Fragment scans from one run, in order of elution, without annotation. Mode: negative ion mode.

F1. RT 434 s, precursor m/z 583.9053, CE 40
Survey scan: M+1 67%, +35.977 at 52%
583.9084,5.36
445.9834,4.05
403.1504,2.79
203.0869,93.12
202.1028,4.20
202.0788,100.00
201.0719,40.16
150.0184,3.32
78.9593,7.53

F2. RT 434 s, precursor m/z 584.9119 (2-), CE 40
403.6859,3.08
332.1418,3.91
308.6175,3.23
203.0873,92.38
203.0510,3.72
202.0788,100.00
201.0718,41.38
78.9593,11.01
77.0603,3.59

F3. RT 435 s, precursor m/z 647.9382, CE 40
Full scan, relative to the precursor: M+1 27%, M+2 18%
587.9165,20.37
455.8698,3.20
353.9274,4.08
209.1858,3.48
203.0871,100.00
202.0788,98.34
201.0712,42.63
200.9635,3.25
78.9594,5.11

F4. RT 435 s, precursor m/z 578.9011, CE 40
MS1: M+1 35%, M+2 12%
578.9008,5.36
560.8876,4.15
313.8261,3.69
295.8102,4.74
203.0870,100.00
202.0788,96.97
201.0712,45.21
158.9254,3.76
134.0063,3.29
78.9592,5.71

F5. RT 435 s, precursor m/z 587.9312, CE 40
587.9229,4.83
527.9598,3.06
306.6771,3.24
233.8673,3.04
203.0871,85.30
203.0317,3.18
202.0788,100.00
201.0717,41.77
152.0682,3.67
78.9590,6.85

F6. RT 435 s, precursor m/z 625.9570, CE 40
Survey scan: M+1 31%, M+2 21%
565.9297,11.90
451.8960,3.74
433.8874,4.27
203.0869,88.77
202.0788,100.00
201.0715,47.05
109.0095,3.22
78.9593,4.06

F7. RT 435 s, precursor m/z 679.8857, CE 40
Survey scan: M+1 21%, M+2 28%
619.8670,5.47
440.1088,2.88
289.8141,3.09
203.0872,89.84
202.0788,100.00
201.0712,49.66
78.9591,5.85
67.0910,3.05

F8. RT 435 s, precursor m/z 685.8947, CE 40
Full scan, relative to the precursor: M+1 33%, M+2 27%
625.8745,4.00
400.4434,2.81
266.7610,3.31
250.9769,2.77
209.0888,3.24
203.0870,90.23
202.0788,100.00
201.0715,50.44
137.8560,3.38
130.8295,3.34
78.9595,5.63

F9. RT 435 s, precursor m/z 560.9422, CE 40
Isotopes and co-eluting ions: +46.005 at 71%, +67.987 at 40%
203.0868,100.00
203.0509,3.80
202.0788,92.68
201.0712,45.75
78.9592,8.50

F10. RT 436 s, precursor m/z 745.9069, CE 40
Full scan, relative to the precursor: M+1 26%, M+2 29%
508.7557,3.92
404.2134,3.24
318.7072,3.51
203.0869,96.92
202.0788,100.00
201.0716,37.45
98.8909,3.04

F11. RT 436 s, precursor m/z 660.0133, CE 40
607.3204,3.07
448.0032,3.64
369.7545,3.06
203.0870,86.82
202.0788,100.00
201.0715,48.88
78.9595,8.86

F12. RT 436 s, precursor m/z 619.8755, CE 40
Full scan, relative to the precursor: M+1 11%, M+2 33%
362.7450,2.93
270.8537,2.67
203.0870,91.02
202.0788,100.00
201.0714,43.38
133.1052,2.72
79.1069,3.49
78.9593,4.66

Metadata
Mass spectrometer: Thermo Orbitrap Exploris 120
Preparation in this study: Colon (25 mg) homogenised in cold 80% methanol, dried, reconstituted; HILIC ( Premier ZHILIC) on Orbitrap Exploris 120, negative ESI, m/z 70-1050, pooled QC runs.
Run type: pooled QC
Run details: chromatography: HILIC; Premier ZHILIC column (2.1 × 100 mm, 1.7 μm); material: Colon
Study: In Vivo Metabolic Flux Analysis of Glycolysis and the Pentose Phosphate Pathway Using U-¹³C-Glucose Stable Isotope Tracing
